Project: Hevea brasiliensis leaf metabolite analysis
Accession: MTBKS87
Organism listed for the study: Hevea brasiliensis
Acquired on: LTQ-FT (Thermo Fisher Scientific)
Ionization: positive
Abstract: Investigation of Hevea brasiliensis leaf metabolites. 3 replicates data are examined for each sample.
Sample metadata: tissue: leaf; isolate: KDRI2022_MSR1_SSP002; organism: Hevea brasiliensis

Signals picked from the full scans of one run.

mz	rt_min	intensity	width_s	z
492.339	22.02	3.0e3	28	-
379.063	22.02	2.7e3	9	-
249.206	22.05	7.4e3	46	-
377.032	22.05	5.9e3	53	-
818.414	22.05	4.1e3	18	2
298.189	22.05	3.0e3	18	-
304.641	22.09	1.2e4	45	2
304.634	22.09	8.0e3	24	-
309.004	22.09	5.8e3	10	-
415.449	22.09	5.4e3	24	-
405.196	22.09	5.0e3	20	2
540.947	22.12	1.1e4	32	-
739.188	22.12	7.5e3	10	-
405.208	22.12	5.7e3	43	2
485.147	22.12	2.9e3	10	-
307.994	22.16	1.3e4	523	-
491.336	22.16	8.0e3	28	-
452.285	22.16	6.2e3	10	-
553.930	22.16	5.9e3	38	-
305.136	22.16	5.5e3	36	-
382.029	22.16	5.5e3	37	-
405.447	22.16	4.7e3	34	-
208.038	22.16	3.7e3	32	-
460.277	22.16	3.6e3	8	-
551.351	22.16	3.3e3	67	-
486.166	22.16	3.0e3	12	-
379.039	22.19	2.1e4	28	-
469.354	22.19	2.1e4	61	-
816.986	22.19	1.7e4	70	-
415.198	22.19	6.7e3	18	-
405.459	22.19	5.3e3	28	-
818.984	22.22	8.9e3	77	-
381.036	22.22	8.7e3	22	-
812.993	22.22	6.5e3	36	-
405.208	22.22	6.4e3	18	2
309.004	22.22	5.3e3	12	-
296.971	22.22	2.9e3	26	-
820.980	22.22	2.8e3	85	-
347.131	22.26	6.9e3	12	-
342.176	22.26	5.2e3	8	-
481.168	22.26	3.6e3	8	-
832.398	22.26	2.8e3	47	-
365.121	22.32	4.4e3	8	-
382.029	22.35	4.4e3	14	-
379.064	22.35	4.3e3	14	-
579.270	22.35	3.7e3	36	-
816.970	22.42	5.0e3	36	-
818.968	22.42	4.3e3	16	-
379.039	22.46	2.3e4	18	-
406.171	22.46	1.1e4	8	-
311.001	22.46	5.3e3	33	-
309.004	22.46	5.2e3	10	-
541.282	22.46	4.6e3	68	-
551.352	22.49	3.2e3	14	-
821.391	22.52	4.1e3	41	1
305.145	22.52	2.9e3	32	-
229.141	22.69	2.7e3	39	-
812.948	22.69	2.7e3	79	-
266.232	22.73	5.2e3	8	-
365.084	22.73	5.1e3	6	-
309.004	22.73	5.0e3	17	-
379.039	22.77	2.0e4	15	-
304.641	22.77	1.1e4	39	-
309.991	22.77	9.2e3	235	-
208.039	22.77	5.7e3	62	-
405.447	22.77	5.2e3	59	-
405.459	22.77	4.8e3	16	-
425.178	22.77	4.4e3	8	-
415.448	22.77	2.9e3	15	-
469.354	22.80	2.0e4	73	-
814.989	22.80	1.7e4	77	1
811.904	22.80	5.7e3	21	-
816.942	22.80	4.3e3	65	-
608.276	22.80	3.4e3	12	-
612.290	22.80	3.4e3	171	-
553.596	22.83	1.2e4	23	3
304.634	22.83	7.8e3	16	-
405.209	22.83	5.7e3	21	-
608.274	22.83	4.3e3	15	-
609.304	22.83	2.8e3	25	-
814.945	22.87	3.5e3	46	-
821.863	22.87	2.7e3	55	-
505.168	22.90	1.2e4	10	-
500.213	22.90	6.6e3	8	-
817.990	22.90	5.4e3	35	-
405.196	22.94	5.0e3	47	-
426.597	22.94	3.0e3	10	-
795.197	22.97	1.2e4	8	-
309.004	22.97	5.1e3	15	-
773.174	22.97	4.3e3	8	-
463.158	23.01	7.5e3	12	-
449.108	23.01	7.1e3	19	-
405.459	23.01	4.8e3	27	-
415.449	23.01	3.3e3	12	-
379.039	23.04	2.0e4	23	-
236.184	23.04	1.4e4	45	-
403.158	23.04	1.2e4	11	-
540.613	23.04	1.2e4	118	-
398.202	23.04	7.6e3	8	-
405.208	23.04	6.0e3	49	-
819.987	23.04	4.6e3	9	-
821.391	23.04	3.3e3	74	1
304.634	23.08	7.9e3	24	-
271.188	23.15	1.7e4	43	-
405.196	23.15	6.0e3	28	-
305.136	23.15	5.7e3	23	-
810.941	23.15	5.0e3	65	-
641.271	23.15	3.3e3	15	-
203.096	23.15	2.7e3	25	-
270.301	23.15	2.7e3	20	-
250.571	23.19	4.3e3	6	-
579.141	23.22	1.8e4	12	1
289.575	23.22	7.8e3	9	-
939.233	23.22	6.4e3	7	-
370.592	23.22	3.8e3	11	-
1125.602	23.22	2.9e3	124	-
579.128	23.25	2.2e4	14	1
663.102	23.25	8.9e3	16	-
309.004	23.25	5.7e3	24	-
257.162	23.25	3.0e3	27	-
669.120	23.25	2.9e3	11	-
601.132	23.28	3.2e3	9	-
1187.426	23.28	2.8e3	9	-
349.090	23.31	1.9e4	10	-
344.134	23.31	1.6e4	8	1
305.135	23.31	5.0e3	15	-
311.001	23.31	4.8e3	21	-
349.087	23.31	4.6e3	13	-
349.081	23.31	4.3e3	10	-
411.060	23.31	3.9e3	10	-
458.202	23.31	3.3e3	10	-
463.152	23.31	3.3e3	13	-
344.126	23.31	2.9e3	8	-
463.158	23.34	1.6e4	11	1
459.108	23.34	5.9e3	8	-
339.100	23.34	5.5e3	13	-
464.087	23.34	4.0e3	12	-
271.188	23.38	1.5e4	8	-
493.168	23.38	9.2e3	17	-
390.176	23.41	1.1e4	10	-
381.036	23.41	8.9e3	8	-
349.184	23.41	5.9e3	11	-
405.207	23.41	5.5e3	14	-
395.127	23.41	4.2e3	16	-
395.121	23.41	4.2e3	12	-
390.166	23.41	3.6e3	8	-
486.069	23.41	3.1e3	17	-
457.102	23.41	3.0e3	10	-
553.931	23.44	7.2e3	12	-
305.142	23.44	6.1e3	24	-
501.128	23.44	5.5e3	8	-
434.189	23.44	4.4e3	14	-
399.165	23.47	1.3e4	8	-
439.145	23.47	9.2e3	11	1
812.992	23.47	6.4e3	22	-
435.206	23.47	6.0e3	10	-
405.459	23.47	5.1e3	24	-
439.153	23.50	9.0e3	16	-
304.634	23.50	8.4e3	20	-
405.196	23.50	5.1e3	10	2
625.211	23.50	4.5e3	8	-
814.973	23.50	4.0e3	12	-
820.980	23.50	3.2e3	12	-
311.995	23.54	1.4e4	31	-
304.641	23.54	9.8e3	18	-
812.977	23.54	3.3e3	8	-
266.233	23.57	4.7e3	12	-
386.160	23.57	3.7e3	10	-
1101.616	23.57	3.0e3	14	-
818.969	23.57	2.8e3	35	-
271.189	23.60	1.4e4	8	-
501.157	23.60	9.5e3	8	-
843.456	23.60	4.2e3	30	-
415.448	23.60	3.1e3	14	-
553.262	23.64	1.2e4	22	3
496.203	23.64	6.9e3	12	-
621.216	23.64	5.0e3	8	-
609.216	23.64	4.0e3	8	-
379.039	23.67	2.2e4	19	-
304.641	23.67	1.1e4	10	-
381.036	23.67	9.8e3	25	-
884.241	23.67	8.7e3	10	-
405.208	23.67	5.6e3	29	2
1120.730	23.67	4.6e3	52	-
405.196	23.67	4.6e3	8	-
405.447	23.67	4.3e3	17	-
473.597	23.67	4.2e3	8	-
551.352	23.67	4.1e3	94	-
616.260	23.67	4.1e3	10	-
271.188	23.70	2.0e4	10	-
889.197	23.70	1.1e4	15	1
867.165	23.70	6.5e3	19	1
266.233	23.70	6.5e3	17	-
867.198	23.74	1.3e4	15	1
494.110	23.74	6.2e3	11	-
355.103	23.82	8.8e3	9	-
347.134	23.88	7.0e3	10	-
235.183	23.92	9.9e3	8	-
405.196	23.92	5.4e3	28	-
609.305	23.92	3.5e3	26	-
203.096	23.92	2.8e3	13	-
311.995	23.95	1.2e4	17	1
541.280	23.95	5.9e3	22	-
304.634	23.99	8.1e3	57	-
570.326	23.99	7.4e3	25	-
305.136	23.99	6.2e3	84	-
1124.648	23.99	5.3e3	46	1
405.447	23.99	4.7e3	10	-
820.980	23.99	2.9e3	12	-
379.039	24.02	2.2e4	17	-
469.354	24.02	2.0e4	35	1
553.930	24.02	6.4e3	26	-
405.208	24.02	5.6e3	13	-
266.233	24.02	4.7e3	17	-
309.004	24.02	4.6e3	25	-
819.987	24.02	2.7e3	12	-
235.183	24.05	9.5e3	9	-
822.410	24.05	5.5e3	53	-
491.336	24.08	9.7e3	53	1
415.122	24.08	7.3e3	11	-
405.459	24.08	5.7e3	24	-
415.449	24.08	3.1e3	17	-
271.188	24.11	2.2e4	41	-
311.995	24.11	1.4e4	36	-
304.641	24.11	1.0e4	18	-
437.105	24.11	9.8e3	11	1
249.206	24.11	7.6e3	13	-
372.078	24.11	5.7e3	7	-
298.189	24.11	3.8e3	18	-
258.567	24.11	3.3e3	15	-
1155.276	24.11	3.2e3	12	-
499.076	24.14	1.4e4	10	-
351.086	24.14	9.0e3	7	-
432.149	24.14	8.9e3	7	-
505.093	24.14	6.5e3	12	-
247.073	24.14	5.8e3	11	-
229.141	24.14	3.2e3	49	-
291.080	24.17	2.2e4	10	1
645.182	24.17	1.8e4	11	1
487.106	24.17	1.6e4	9	-
791.202	24.17	1.6e4	9	-
291.084	24.17	1.6e4	12	-
362.581	24.17	1.2e4	9	-
399.066	24.17	1.0e4	5	-
517.118	24.17	8.3e3	7	-
786.247	24.17	8.2e3	7	-
268.066	24.17	7.4e3	9	-
415.112	24.17	6.8e3	9	-
541.282	24.17	5.7e3	11	-
1023.398	24.17	5.6e3	9	-
226.560	24.17	5.4e3	9	-
405.447	24.17	5.2e3	16	-
818.915	24.17	3.3e3	28	-
351.078	24.17	3.1e3	9	-
355.094	24.20	1.9e4	13	-
377.075	24.20	1.8e4	13	1
731.180	24.20	1.6e4	9	-
355.099	24.20	1.2e4	9	-
377.081	24.20	1.2e4	13	-
372.120	24.20	8.6e3	13	-
372.126	24.20	8.2e3	9	-
485.060	24.20	8.0e3	13	-
271.186	24.20	5.9e3	11	-
309.004	24.20	5.7e3	31	-
266.233	24.20	5.4e3	7	-
311.001	24.20	4.9e3	29	-
1103.702	24.20	4.4e3	13	-
1101.616	24.20	3.1e3	31	-
553.253	24.20	2.9e3	24	-
399.066	24.23	9.5e3	10	-
480.082	24.23	9.4e3	11	-
236.184	24.26	9.2e3	9	-
258.568	24.26	8.9e3	13	-
271.189	24.29	1.9e4	17	1
713.156	24.29	1.4e4	10	-
298.189	24.29	3.8e3	58	-
868.218	24.29	3.1e3	12	-
266.233	24.33	4.9e3	14	-
324.207	24.33	3.4e3	126	-
213.018	24.33	2.8e3	14	-
867.215	24.39	6.6e3	14	-
540.593	24.39	3.1e3	55	-
311.001	24.43	5.1e3	14	-
821.892	24.43	4.2e3	16	-
310.001	24.43	2.8e3	12	-
611.278	24.50	2.7e3	16	-
504.203	24.50	2.7e3	8	-
540.612	24.53	1.2e4	8	-
1123.648	24.53	8.9e3	146	-
631.263	24.53	5.3e3	24	-
541.281	24.53	4.5e3	24	-
208.036	24.53	4.5e3	8	-
608.266	24.53	3.0e3	30	-
504.219	24.57	1.8e4	10	-
487.193	24.57	1.8e4	10	-
236.184	24.57	1.5e4	38	-
249.206	24.57	7.1e3	40	-
266.233	24.57	6.0e3	8	-
382.029	24.57	5.6e3	45	-
304.645	24.57	4.4e3	14	-
579.270	24.57	3.4e3	16	-
379.039	24.60	2.3e4	53	-
469.354	24.60	2.1e4	16	1
779.201	24.60	1.3e4	8	-
420.187	24.60	9.2e3	8	-
208.039	24.60	7.0e3	66	-
757.205	24.60	6.3e3	10	-
405.208	24.60	5.9e3	29	2
757.181	24.60	5.8e3	8	-
405.196	24.60	5.7e3	56	-
405.459	24.60	5.5e3	12	-
821.864	24.60	2.8e3	200	-
540.613	24.66	1.4e4	16	-
309.004	24.73	4.6e3	14	-
369.118	24.73	4.3e3	12	-
374.145	24.76	1.0e4	8	-
405.459	24.76	4.2e3	12	-
1019.225	24.80	1.1e4	10	1
379.100	24.80	9.3e3	8	-
411.199	24.84	2.3e4	8	-
406.244	24.84	1.5e4	6	-
388.123	24.84	1.2e4	8	-
304.634	24.84	7.0e3	25	-
561.194	24.84	5.5e3	10	-
411.188	24.84	5.0e3	8	-
635.296	24.84	4.3e3	18	-
625.266	24.84	2.9e3	25	-
393.079	24.87	2.0e4	10	-
415.061	24.87	3.6e3	10	-
272.191	24.87	3.2e3	24	-
393.076	24.87	3.1e3	13	-
388.124	24.90	1.4e4	6	-
371.097	24.90	7.6e3	8	-
309.004	24.90	6.3e3	17	-
393.069	24.90	3.2e3	10	-
450.071	24.90	3.2e3	10	-
266.233	24.93	5.6e3	23	-
538.286	25.01	6.3e3	9	-
570.827	25.01	5.1e3	34	-
249.206	25.04	8.0e3	37	-
415.448	25.04	4.2e3	17	-
815.993	25.08	6.3e3	48	-
305.136	25.08	5.7e3	27	-
405.447	25.08	3.6e3	9	-
311.995	25.12	1.4e4	50	1
304.641	25.12	1.1e4	68	2
491.336	25.12	6.8e3	52	-
405.208	25.12	6.5e3	62	2
818.414	25.12	5.1e3	25	-
812.977	25.12	2.8e3	69	-
266.233	25.15	4.9e3	55	-
405.459	25.15	4.4e3	25	-
272.191	25.15	3.5e3	15	-
612.291	25.15	3.2e3	44	-
608.275	25.15	3.0e3	28	2
311.001	25.19	5.7e3	24	-
527.137	25.29	3.5e3	16	-
1125.653	25.29	2.7e3	60	-
405.459	25.33	4.5e3	8	-
409.183	25.36	1.5e4	8	1
404.228	25.36	1.0e4	8	-
309.004	25.36	6.0e3	29	-
812.421	25.36	4.9e3	66	-
415.061	25.36	4.8e3	14	-
539.613	25.36	3.2e3	21	-
311.001	25.40	3.8e3	12	-
388.124	25.43	2.2e4	14	1
434.202	25.43	1.2e4	10	-
450.071	25.43	5.9e3	14	-
393.069	25.43	5.8e3	16	-
388.114	25.43	4.3e3	12	-
469.168	25.46	2.0e4	12	-
439.158	25.46	1.3e4	10	-
371.097	25.46	1.0e4	12	-
464.213	25.46	7.5e3	10	-
213.018	25.46	2.8e3	60	-
271.188	25.49	1.8e4	67	1
556.239	25.52	2.2e4	10	1
561.187	25.52	5.6e3	10	-
208.039	25.52	5.6e3	18	-
570.325	25.52	5.4e3	69	-
405.196	25.52	5.2e3	18	-
405.459	25.52	5.1e3	29	-
821.390	25.52	3.8e3	29	-
405.203	25.52	3.2e3	22	-
390.166	25.52	3.1e3	10	-
556.231	25.52	2.9e3	12	-
395.121	25.52	2.8e3	9	-
521.202	25.56	1.1e4	10	-
457.102	25.56	9.0e3	9	-
561.173	25.56	5.2e3	10	-
541.281	25.56	5.0e3	33	-
305.136	25.56	4.9e3	27	-
820.980	25.56	3.2e3	41	-
229.141	25.56	3.0e3	10	-
556.218	25.56	2.9e3	10	-
587.253	25.63	3.2e3	19	-
844.458	25.63	3.0e3	46	-
377.085	25.70	6.9e3	10	-
372.129	25.70	5.5e3	7	-
